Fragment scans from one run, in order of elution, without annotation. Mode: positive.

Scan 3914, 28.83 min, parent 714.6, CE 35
strong (>30%): 696.4
medium (5-30%): 534.4
weak (<5%): 697.5

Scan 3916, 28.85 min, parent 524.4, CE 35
strong (>30%): 184.1 506.5
medium (5-30%): 507.5
weak (<5%): 185.1

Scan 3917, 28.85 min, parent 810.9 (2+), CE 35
strong (>30%): 666.1 680.1 736.4 737.1 1164.6
medium (5-30%): 308.3 680.9 681.6 722.6 728.1 738.1 787.9 788.6 793.2 794.2 994.5 1065.5 1066.5 1165.6 1166.7 1221.6 1222.6
weak (<5%): 657.9 667.0 723.5 727.3 789.5 995.5

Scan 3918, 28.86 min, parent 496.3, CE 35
strong (>30%): 184.1 478.4
medium (5-30%): 479.4

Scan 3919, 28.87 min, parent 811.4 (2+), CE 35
strong (>30%): 680.1 736.6
medium (5-30%): 666.2 681.2 722.7 727.7 737.7 787.9 788.6 793.3 1065.6 1164.7 1165.6 1166.7 1221.7
weak (<5%): 308.3 667.2 682.4 723.6 779.7 789.4 794.1 994.5 995.5 1066.7 1222.7 1223.7

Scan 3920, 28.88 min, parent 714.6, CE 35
strong (>30%): 696.4
medium (5-30%): 534.4
weak (<5%): 516.6 697.4

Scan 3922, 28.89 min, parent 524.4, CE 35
strong (>30%): 184.2 506.4
medium (5-30%): 507.5

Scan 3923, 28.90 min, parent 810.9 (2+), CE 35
strong (>30%): 679.8 680.6 736.6
medium (5-30%): 666.2 722.7 727.7 737.6 788.2 793.2 794.2 1065.6 1164.6 1165.6 1166.7 1221.6 1222.7
weak (<5%): 308.3 421.3 439.2 456.3 666.9 681.5 723.6 728.6 789.0 994.3 1066.6 1223.7

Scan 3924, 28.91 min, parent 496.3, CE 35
strong (>30%): 184.1 478.5
medium (5-30%): 479.6
weak (<5%): 185.1

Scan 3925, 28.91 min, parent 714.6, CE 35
strong (>30%): 696.4
medium (5-30%): 534.4
weak (<5%): 516.7 697.4

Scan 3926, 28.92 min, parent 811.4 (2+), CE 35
strong (>30%): 680.1 736.4 737.2
medium (5-30%): 538.4 666.0 666.7 681.1 722.8 738.1 787.9 788.6 793.2 794.3 994.5 1065.6 1066.6 1164.6 1165.6 1166.6 1221.7 1222.7
weak (<5%): 308.2 439.4 682.1 728.2 789.5 995.6 1067.6

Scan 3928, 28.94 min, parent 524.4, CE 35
strong (>30%): 184.2 506.4
medium (5-30%): 507.5
weak (<5%): 504.4

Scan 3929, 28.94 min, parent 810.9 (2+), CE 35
strong (>30%): 679.9 680.6 722.7 736.4 737.1 1164.6
medium (5-30%): 665.9 666.6 723.5 727.7 738.1 787.9 788.7 793.4 994.6 1065.6 1066.6 1165.6 1166.5 1221.7 1222.7
weak (<5%): 308.3 538.6 671.7 681.6 728.7 794.5 995.5

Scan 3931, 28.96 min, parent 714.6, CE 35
strong (>30%): 696.4
medium (5-30%): 534.5
weak (<5%): 552.1 697.5

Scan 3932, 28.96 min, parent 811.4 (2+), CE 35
strong (>30%): 680.1 736.6
medium (5-30%): 666.2 681.1 722.7 727.7 737.6 788.1 789.1 793.4 1065.6 1066.5 1164.7 1165.6 1221.7
weak (<5%): 308.2 421.2 671.7 723.5 728.6 780.1 794.2 994.6 1166.5 1222.7

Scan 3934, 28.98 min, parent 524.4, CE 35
strong (>30%): 184.1 506.4
medium (5-30%): 507.5
weak (<5%): 185.2

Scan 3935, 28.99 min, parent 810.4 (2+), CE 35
strong (>30%): 679.8 680.6 736.7
medium (5-30%): 666.1 681.7 722.4 723.1 737.6 788.2 793.2 793.8 1065.5 1164.6 1165.6 1221.6 1222.7
weak (<5%): 308.1 439.3 538.2 666.9 727.7 728.5 794.5 994.5 1066.7 1136.7 1166.7 1223.7

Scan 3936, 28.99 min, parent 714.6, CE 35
strong (>30%): 696.5
medium (5-30%): 534.4 695.9
weak (<5%): 552.1 697.5

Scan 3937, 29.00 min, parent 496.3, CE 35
strong (>30%): 184.2 478.4
medium (5-30%): 479.5

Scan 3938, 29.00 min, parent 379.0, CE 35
strong (>30%): 310.0 312.0
medium (5-30%): 311.0

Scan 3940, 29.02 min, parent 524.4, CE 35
strong (>30%): 184.1 506.5
medium (5-30%): 507.5
weak (<5%): 185.2

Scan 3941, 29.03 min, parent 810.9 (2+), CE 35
strong (>30%): 680.1 736.7
medium (5-30%): 665.9 666.6 681.1 722.7 727.7 737.6 788.2 793.5 1065.6 1066.7 1164.6 1165.7 1221.7 1222.7
weak (<5%): 308.2 456.4 538.3 723.5 780.3 789.3 792.8 794.3 994.5 995.5 1166.6 1223.7

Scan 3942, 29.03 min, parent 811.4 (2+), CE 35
strong (>30%): 680.1 736.7
medium (5-30%): 665.9 666.7 681.0 722.4 723.2 727.8 737.6 788.3 793.7 1065.6 1164.7 1165.6 1221.7 1222.7
weak (<5%): 421.3 456.3 538.4 728.6 780.1 789.2 792.9 994.5 995.6 1066.7 1166.7

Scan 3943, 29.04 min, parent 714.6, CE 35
strong (>30%): 696.4
medium (5-30%): 534.4
weak (<5%): 516.5 552.1 697.5

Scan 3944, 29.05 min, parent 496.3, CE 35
strong (>30%): 184.1 478.4
medium (5-30%): 479.4
weak (<5%): 185.2

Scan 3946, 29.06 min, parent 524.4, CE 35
strong (>30%): 184.1 506.4
medium (5-30%): 507.5
weak (<5%): 185.2

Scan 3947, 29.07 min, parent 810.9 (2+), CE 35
strong (>30%): 680.1 736.6
medium (5-30%): 665.9 666.5 680.9 722.5 737.6 788.1 789.2 793.3 1065.6 1066.7 1164.6 1165.7 1166.6 1221.7 1222.7
weak (<5%): 308.2 439.3 667.1 681.7 723.3 727.8 728.6 794.1 994.6 995.6 1223.7

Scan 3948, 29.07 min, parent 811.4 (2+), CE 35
strong (>30%): 680.2 736.7
medium (5-30%): 666.0 666.7 681.3 722.5 723.2 737.6 788.2 793.6 1065.6 1164.6 1165.6 1221.6
weak (<5%): 308.2 456.3 538.3 682.6 727.8 738.5 789.1 792.9 794.7 994.5 995.5 1066.5 1166.7 1222.6

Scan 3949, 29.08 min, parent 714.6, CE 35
strong (>30%): 696.4
medium (5-30%): 534.5
weak (<5%): 516.6 551.9 697.6

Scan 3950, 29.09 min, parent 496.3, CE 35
strong (>30%): 184.2 478.4
medium (5-30%): 479.6
weak (<5%): 185.3

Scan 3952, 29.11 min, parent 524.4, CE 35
strong (>30%): 184.1 506.4
medium (5-30%): 507.5
weak (<5%): 185.1

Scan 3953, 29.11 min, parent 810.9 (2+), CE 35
strong (>30%): 680.1 736.6
medium (5-30%): 665.9 666.6 681.1 722.7 727.9 737.6 788.2 793.6 1065.6 1164.6 1165.6 1221.6 1222.7
weak (<5%): 308.3 723.7 789.1 994.6 995.7 1066.5 1166.8

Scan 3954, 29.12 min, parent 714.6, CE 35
strong (>30%): 696.4
medium (5-30%): 534.5
weak (<5%): 552.1 697.5

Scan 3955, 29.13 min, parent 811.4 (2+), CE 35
strong (>30%): 680.1 736.7
medium (5-30%): 666.2 681.2 722.7 727.8 737.6 788.2 793.3 1065.6 1164.6 1165.6 1221.7
weak (<5%): 308.3 538.3 657.6 667.2 723.6 728.6 789.1 794.2 994.5 995.5 1066.6 1166.6 1222.7

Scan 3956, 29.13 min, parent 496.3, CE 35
strong (>30%): 184.2 478.4 479.5
weak (<5%): 185.1

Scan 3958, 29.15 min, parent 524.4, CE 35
strong (>30%): 184.1 506.4
medium (5-30%): 507.4
weak (<5%): 185.2

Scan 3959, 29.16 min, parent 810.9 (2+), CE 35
strong (>30%): 679.9 680.6 736.6
medium (5-30%): 666.2 722.7 737.6 787.9 788.7 793.6 1065.6 1066.6 1164.6 1165.6 1221.7 1222.7
weak (<5%): 308.4 456.4 667.1 681.5 723.7 727.8 728.7 778.6 792.8 994.6 995.5 1166.6 1223.7

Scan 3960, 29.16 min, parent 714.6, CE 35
strong (>30%): 696.4
medium (5-30%): 534.4
weak (<5%): 552.2 697.5

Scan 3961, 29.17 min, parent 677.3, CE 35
strong (>30%): 435.4 453.3 467.3 485.2 627.3 645.3
medium (5-30%): 265.4 269.2 271.3 281.2 291.1 299.2 311.2 317.1 395.2 407.3 411.4 413.3 417.4 425.3 434.7 449.2 609.3 628.5 629.2 641.2 658.7 659.4

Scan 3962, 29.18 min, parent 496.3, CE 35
strong (>30%): 184.1 478.4
medium (5-30%): 479.4
weak (<5%): 185.2

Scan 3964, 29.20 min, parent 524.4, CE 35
strong (>30%): 184.1 506.5
medium (5-30%): 507.5
weak (<5%): 185.3 504.5

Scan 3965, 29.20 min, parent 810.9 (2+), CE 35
strong (>30%): 680.1 736.6
medium (5-30%): 665.8 666.5 681.0 722.7 727.8 737.5 787.9 788.5 793.2 794.1 1065.5 1164.7 1165.7 1221.7 1222.7
weak (<5%): 308.4 439.3 671.6 723.6 780.3 994.7 995.6 1066.6 1166.7

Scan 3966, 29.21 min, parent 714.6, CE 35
strong (>30%): 696.4
medium (5-30%): 534.4
weak (<5%): 516.6 551.9 697.4

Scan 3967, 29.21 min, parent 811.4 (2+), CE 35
strong (>30%): 680.1 736.4 737.1
medium (5-30%): 308.3 666.1 681.2 722.7 723.6 727.8 738.0 788.0 788.7 792.8 793.6 994.6 1065.7 1066.6 1164.6 1165.7 1166.8 1221.6 1222.7 1223.7
weak (<5%): 439.1 456.2 538.4 667.2 728.8

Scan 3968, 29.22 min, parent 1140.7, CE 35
strong (>30%): 1081.6 1082.7 1121.7
medium (5-30%): 1083.7 1084.7 1122.7 1123.7
weak (<5%): 1010.7 1011.8 1053.7 1054.7 1112.8

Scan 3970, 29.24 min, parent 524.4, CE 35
strong (>30%): 184.1 506.4
medium (5-30%): 507.4
weak (<5%): 185.2

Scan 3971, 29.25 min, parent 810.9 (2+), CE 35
strong (>30%): 680.1 736.3 737.1 788.2 1164.6
medium (5-30%): 665.9 666.6 681.1 722.6 723.5 727.8 738.0 793.2 994.6 1065.6 1066.6 1165.7 1166.6 1221.7 1222.7
weak (<5%): 421.4 538.4 657.9 667.7 671.6 780.6 789.6 1223.7

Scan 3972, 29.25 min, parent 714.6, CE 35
strong (>30%): 696.4
medium (5-30%): 534.4
weak (<5%): 552.1 697.5

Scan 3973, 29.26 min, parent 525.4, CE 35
strong (>30%): 184.1 506.5
medium (5-30%): 507.5
weak (<5%): 185.1 508.6

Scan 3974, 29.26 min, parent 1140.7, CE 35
strong (>30%): 1081.7 1082.7 1121.7
medium (5-30%): 1083.7 1084.6 1122.8 1123.7
weak (<5%): 1010.6 1012.8 1053.7 1054.8

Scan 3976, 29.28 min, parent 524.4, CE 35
strong (>30%): 184.2 506.4
medium (5-30%): 507.4

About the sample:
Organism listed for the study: Solanum melongena
MS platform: LTQ-FT (Thermo Fisher Scientific)
Sample: tissue: fruit; organism: Solanum melongena; cultivar: Senryounigou
Title: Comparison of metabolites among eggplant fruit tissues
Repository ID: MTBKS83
